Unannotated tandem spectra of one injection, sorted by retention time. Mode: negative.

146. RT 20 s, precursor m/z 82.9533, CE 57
# Dominant (over 50%)
82.9532
# Minor (5 to 20%)
66.9583

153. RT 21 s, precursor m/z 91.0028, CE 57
# Dominant (over 50%)
50.6925 / 52.6546 / 56.3694 / 71.9511

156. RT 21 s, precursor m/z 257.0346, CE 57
# Dominant (over 50%)
79.9565
# Major (20 to 50%)
257.0355

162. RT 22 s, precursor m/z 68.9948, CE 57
# Dominant (over 50%)
68.9948
# Trace (up to 5%)
59.7708

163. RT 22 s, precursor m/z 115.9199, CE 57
# Dominant (over 50%)
99.9250 / 115.9200
# Minor (5 to 20%)
84.0119 / 111.0038

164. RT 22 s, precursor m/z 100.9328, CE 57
# Dominant (over 50%)
58.3482 / 58.7460 / 78.8041 / 100.9329

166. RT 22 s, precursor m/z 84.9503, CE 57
# Dominant (over 50%)
84.9503
# Minor (5 to 20%)
68.9552
# Trace (up to 5%)
52.9605 / 54.4622 / 56.4960 / 59.1713 / 65.6015

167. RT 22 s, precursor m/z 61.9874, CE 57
# Dominant (over 50%)
61.9874
# Trace (up to 5%)
51.1550 / 55.6552 / 56.8161

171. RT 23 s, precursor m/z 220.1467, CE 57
# Dominant (over 50%)
220.1468
# Minor (5 to 20%)
148.0522 / 205.1228

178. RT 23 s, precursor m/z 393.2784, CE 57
# Dominant (over 50%)
78.1863 / 79.6821 / 91.3882 / 127.9793 / 128.2798 / 193.3701 / 206.7511 / 302.5759
# Major (20 to 50%)
68.1345 / 71.8004

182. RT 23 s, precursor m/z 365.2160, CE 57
# Dominant (over 50%)
148.0526 / 180.0424
# Major (20 to 50%)
65.9777 / 157.8544 / 224.2578

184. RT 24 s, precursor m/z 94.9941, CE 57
# Dominant (over 50%)
94.9943
# Major (20 to 50%)
74.3432
# Minor (5 to 20%)
50.9790

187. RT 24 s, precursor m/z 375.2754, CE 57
# Dominant (over 50%)
75.0755 / 86.9636 / 86.9721 / 310.3524

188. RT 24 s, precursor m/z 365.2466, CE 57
# Dominant (over 50%)
62.9124 / 104.9368 / 108.9819 / 123.0019 / 127.1033 / 138.0164 / 148.0521 / 155.9281 / 196.0660 / 226.7668 / 235.9064 / 243.7399 / 253.8203 / 306.1369

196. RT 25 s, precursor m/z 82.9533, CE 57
# Dominant (over 50%)
82.9532
# Minor (5 to 20%)
66.9583

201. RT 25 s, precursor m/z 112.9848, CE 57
# Dominant (over 50%)
68.9948
# Trace (up to 5%)
112.9846

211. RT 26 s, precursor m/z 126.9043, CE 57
# Dominant (over 50%)
79.9565 / 126.9042
# Major (20 to 50%)
80.9643
# Trace (up to 5%)
63.9616

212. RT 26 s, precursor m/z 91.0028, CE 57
# Dominant (over 50%)
50.4002 / 61.7874 / 65.1294

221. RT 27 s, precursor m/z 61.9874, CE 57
# Dominant (over 50%)
61.9874

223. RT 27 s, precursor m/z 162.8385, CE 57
# Dominant (over 50%)
162.8386
# Trace (up to 5%)
92.9951 / 104.9376 / 118.9919

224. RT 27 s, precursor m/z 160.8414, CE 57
# Dominant (over 50%)
160.8415
# Minor (5 to 20%)
79.9562
# Trace (up to 5%)
116.9274 / 128.0628

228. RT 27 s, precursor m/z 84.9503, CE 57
# Dominant (over 50%)
84.9503
# Minor (5 to 20%)
68.9553
# Trace (up to 5%)
52.9603

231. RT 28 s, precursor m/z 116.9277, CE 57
# Dominant (over 50%)
99.9250 / 116.9277
# Minor (5 to 20%)
73.0285
# Trace (up to 5%)
104.9387

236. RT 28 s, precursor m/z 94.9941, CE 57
# Dominant (over 50%)
94.9941
# Minor (5 to 20%)
50.7608 / 60.7014 / 63.4127 / 76.9690

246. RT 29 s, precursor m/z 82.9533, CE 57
# Dominant (over 50%)
82.9532
# Minor (5 to 20%)
66.9583

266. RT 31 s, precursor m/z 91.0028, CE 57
# Dominant (over 50%)
71.4560 / 74.3563

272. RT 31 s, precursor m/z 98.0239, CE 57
# Dominant (over 50%)
98.0236
# Major (20 to 50%)
54.6057 / 87.0143

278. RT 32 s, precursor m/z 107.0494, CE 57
# Dominant (over 50%)
107.0493
# Trace (up to 5%)
83.9364

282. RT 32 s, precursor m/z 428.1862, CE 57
# Dominant (over 50%)
428.1848
# Major (20 to 50%)
200.0393 / 227.1393
# Minor (5 to 20%)
104.9456 / 130.0860 / 373.3562

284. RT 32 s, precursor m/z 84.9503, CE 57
# Dominant (over 50%)
84.9503
# Minor (5 to 20%)
68.9553

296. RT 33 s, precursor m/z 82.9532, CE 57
# Dominant (over 50%)
82.9532
# Minor (5 to 20%)
66.9583

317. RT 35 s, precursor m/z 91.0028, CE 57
# Dominant (over 50%)
54.5788 / 58.6996 / 88.8308

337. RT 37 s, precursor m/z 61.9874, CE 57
# Dominant (over 50%)
61.9874

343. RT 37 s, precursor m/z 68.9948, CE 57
# Dominant (over 50%)
68.9948
# Trace (up to 5%)
52.2848 / 62.3925 / 63.9659

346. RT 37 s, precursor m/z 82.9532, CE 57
# Dominant (over 50%)
82.9532
# Minor (5 to 20%)
66.9583
# Trace (up to 5%)
54.9517 / 56.0807

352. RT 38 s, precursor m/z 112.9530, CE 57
# Dominant (over 50%)
68.9948
# Minor (5 to 20%)
97.9295 / 112.9531

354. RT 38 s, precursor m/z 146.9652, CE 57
# Dominant (over 50%)
61.9874
# Major (20 to 50%)
102.9479
# Minor (5 to 20%)
87.9243 / 123.9455
# Trace (up to 5%)
68.9947

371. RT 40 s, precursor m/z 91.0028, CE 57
# Dominant (over 50%)
51.0676 / 53.5001 / 65.2763 / 75.7010 / 75.7990

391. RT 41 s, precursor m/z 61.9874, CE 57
# Dominant (over 50%)
61.9874

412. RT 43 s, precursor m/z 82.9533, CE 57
# Dominant (over 50%)
82.9532
# Minor (5 to 20%)
66.9583
# Trace (up to 5%)
50.9634 / 56.8911

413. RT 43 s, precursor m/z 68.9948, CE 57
# Dominant (over 50%)
68.9948
# Trace (up to 5%)
64.6373 / 67.3568

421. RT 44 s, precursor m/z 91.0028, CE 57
# Dominant (over 50%)
58.8612 / 79.1573 / 83.8077

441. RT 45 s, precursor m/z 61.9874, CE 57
# Dominant (over 50%)
61.9874

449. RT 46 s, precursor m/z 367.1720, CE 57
# Dominant (over 50%)
183.0816
# Major (20 to 50%)
139.0912
# Minor (5 to 20%)
117.5317 / 124.0234

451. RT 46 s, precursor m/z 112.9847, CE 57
# Dominant (over 50%)
68.9949
# Trace (up to 5%)
112.9850

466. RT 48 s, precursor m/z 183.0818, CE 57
# Dominant (over 50%)
139.0918 / 183.0818

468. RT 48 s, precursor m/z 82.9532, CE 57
# Dominant (over 50%)
82.9532
# Minor (5 to 20%)
66.9583

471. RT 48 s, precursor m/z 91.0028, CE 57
# Dominant (over 50%)
54.3871 / 55.3865 / 66.2821 / 77.6398 / 78.6971 / 80.3258 / 84.3974

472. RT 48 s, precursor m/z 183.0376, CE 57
# Dominant (over 50%)
139.0918

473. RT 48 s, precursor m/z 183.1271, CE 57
# Dominant (over 50%)
139.0918
# Trace (up to 5%)
136.0696

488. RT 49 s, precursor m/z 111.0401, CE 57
# Dominant (over 50%)
51.6400 / 77.7041 / 77.9376

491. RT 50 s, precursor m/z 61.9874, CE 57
# Dominant (over 50%)
61.9874
# Trace (up to 5%)
55.0791

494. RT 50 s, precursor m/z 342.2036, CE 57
# Dominant (over 50%)
134.0465
# Major (20 to 50%)
129.1027 / 342.2034
# Minor (5 to 20%)
107.0357 / 116.0710 / 296.0834
# Trace (up to 5%)
92.0250 / 95.9608 / 143.1181 / 210.7950

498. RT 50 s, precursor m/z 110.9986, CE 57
# Dominant (over 50%)
55.1364 / 62.0357 / 69.6738 / 95.0614 / 108.3373

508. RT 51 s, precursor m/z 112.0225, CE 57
# Dominant (over 50%)
112.0228
# Minor (5 to 20%)
101.0885 / 104.9562

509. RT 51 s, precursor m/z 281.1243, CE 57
# Dominant (over 50%)
78.9963 / 112.2559 / 138.2026 / 236.4603

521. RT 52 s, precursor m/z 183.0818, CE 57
# Dominant (over 50%)
139.0919 / 183.0820
# Trace (up to 5%)
68.9943 / 92.9404 / 112.9853

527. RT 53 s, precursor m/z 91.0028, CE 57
# Dominant (over 50%)
57.8371 / 73.1286 / 78.2493 / 79.2692

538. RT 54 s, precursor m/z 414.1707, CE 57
# Dominant (over 50%)
70.6189 / 91.7416 / 151.7049 / 177.1166 / 384.5148

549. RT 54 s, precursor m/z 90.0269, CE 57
# Dominant (over 50%)
90.0269
# Minor (5 to 20%)
53.7502 / 69.2891
# Trace (up to 5%)
73.8073

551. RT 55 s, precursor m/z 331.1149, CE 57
# Dominant (over 50%)
89.0235
# Minor (5 to 20%)
51.1068 / 74.0407

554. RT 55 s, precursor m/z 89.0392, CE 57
# Dominant (over 50%)
71.0128 / 87.0078
# Major (20 to 50%)
58.7142 / 75.4928 / 75.5701 / 76.7508 / 78.2318 / 81.7380

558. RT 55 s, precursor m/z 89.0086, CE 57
# Dominant (over 50%)
71.0128
# Major (20 to 50%)
52.4862 / 55.7902 / 59.5857

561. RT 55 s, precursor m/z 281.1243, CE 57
# Dominant (over 50%)
61.9874
# Major (20 to 50%)
82.0315 / 104.0040 / 140.1699 / 204.7667

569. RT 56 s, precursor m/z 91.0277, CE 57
# Dominant (over 50%)
91.0278
# Minor (5 to 20%)
70.7231

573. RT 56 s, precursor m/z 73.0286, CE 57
# Dominant (over 50%)
73.0286
# Trace (up to 5%)
59.3752

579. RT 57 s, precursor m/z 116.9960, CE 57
# Dominant (over 50%)
73.0286
# Minor (5 to 20%)
99.0080

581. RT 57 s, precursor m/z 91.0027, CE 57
# Dominant (over 50%)
69.0076 / 70.9637 / 86.9270

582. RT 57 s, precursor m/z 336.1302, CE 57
# Dominant (over 50%)
117.0186
# Major (20 to 50%)
73.0286 / 256.5528
# Minor (5 to 20%)
73.3847 / 88.6018 / 103.9105 / 108.5383 / 236.5239

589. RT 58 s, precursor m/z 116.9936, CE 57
# Dominant (over 50%)
73.0286
# Minor (5 to 20%)
99.0079

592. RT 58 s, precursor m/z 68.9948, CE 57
# Dominant (over 50%)
68.9948
# Minor (5 to 20%)
65.9868
# Trace (up to 5%)
55.8532 / 64.7899

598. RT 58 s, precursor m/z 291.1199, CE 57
# Dominant (over 50%)
117.0184 / 186.9987
# Major (20 to 50%)
51.9967 / 73.0283 / 97.0698 / 116.9945 / 247.1091

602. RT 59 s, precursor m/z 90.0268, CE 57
# Dominant (over 50%)
90.0269
# Trace (up to 5%)
60.0337 / 66.0246 / 84.0158

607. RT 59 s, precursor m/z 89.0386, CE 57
# Dominant (over 50%)
55.5088 / 87.0078

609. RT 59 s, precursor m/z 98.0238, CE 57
# Dominant (over 50%)
70.0288 / 98.0237

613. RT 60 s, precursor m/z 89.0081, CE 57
# Dominant (over 50%)
71.0127 / 82.8001

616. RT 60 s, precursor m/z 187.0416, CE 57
# Dominant (over 50%)
115.0200 / 187.0416
# Minor (5 to 20%)
116.9949
# Trace (up to 5%)
84.0145 / 164.1073

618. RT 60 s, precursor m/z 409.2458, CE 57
# Dominant (over 50%)
409.2454
# Major (20 to 50%)
95.1117 / 103.9788 / 175.7877 / 213.1228

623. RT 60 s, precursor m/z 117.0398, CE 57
# Dominant (over 50%)
73.0286
# Minor (5 to 20%)
99.0077

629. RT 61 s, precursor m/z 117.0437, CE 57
# Dominant (over 50%)
73.0286
# Minor (5 to 20%)
99.0078

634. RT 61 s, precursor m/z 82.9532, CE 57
# Dominant (over 50%)
82.9532
# Minor (5 to 20%)
66.9583
# Trace (up to 5%)
73.7463

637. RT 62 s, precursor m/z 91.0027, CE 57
# Dominant (over 50%)
76.0486 / 87.2413

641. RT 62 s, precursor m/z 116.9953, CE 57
# Dominant (over 50%)
73.0286
# Minor (5 to 20%)
99.0079

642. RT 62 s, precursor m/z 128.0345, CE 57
# Dominant (over 50%)
128.0346
# Minor (5 to 20%)
57.6663 / 59.2953 / 75.9295 / 79.9565

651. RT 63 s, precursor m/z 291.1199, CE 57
# Dominant (over 50%)
117.0188 / 202.1774
# Major (20 to 50%)
70.0830 / 76.0515

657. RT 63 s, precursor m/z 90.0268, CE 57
# Dominant (over 50%)
90.0269
# Minor (5 to 20%)
57.0448 / 57.6226 / 58.5719 / 59.1573 / 63.5471 / 74.8177 / 84.3542

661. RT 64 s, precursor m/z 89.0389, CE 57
# Dominant (over 50%)
71.0129 / 76.9267

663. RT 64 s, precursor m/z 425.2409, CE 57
# Dominant (over 50%)
425.2388
# Minor (5 to 20%)
65.0095 / 142.0511 / 331.8480

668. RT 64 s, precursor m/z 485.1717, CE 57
# Dominant (over 50%)
73.9161 / 259.0757 / 302.3782 / 399.0031

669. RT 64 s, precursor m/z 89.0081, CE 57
# Dominant (over 50%)
71.0126 / 81.9549 / 87.0076

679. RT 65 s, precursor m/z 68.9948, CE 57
# Dominant (over 50%)
68.9948
# Trace (up to 5%)
51.8642 / 52.9248 / 56.0630 / 56.5033 / 61.7413 / 65.2346

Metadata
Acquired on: Thermo Q Exactive HF hybrid Orbitrap
Preparation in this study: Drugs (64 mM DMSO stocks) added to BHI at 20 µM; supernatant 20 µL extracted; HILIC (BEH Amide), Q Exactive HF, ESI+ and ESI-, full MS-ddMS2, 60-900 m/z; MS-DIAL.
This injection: run type: medium control; dose: 20 µM; treatment: Amisulpride; medium: Brain Heart Infusion; material: bacterial growth medium
Dataset: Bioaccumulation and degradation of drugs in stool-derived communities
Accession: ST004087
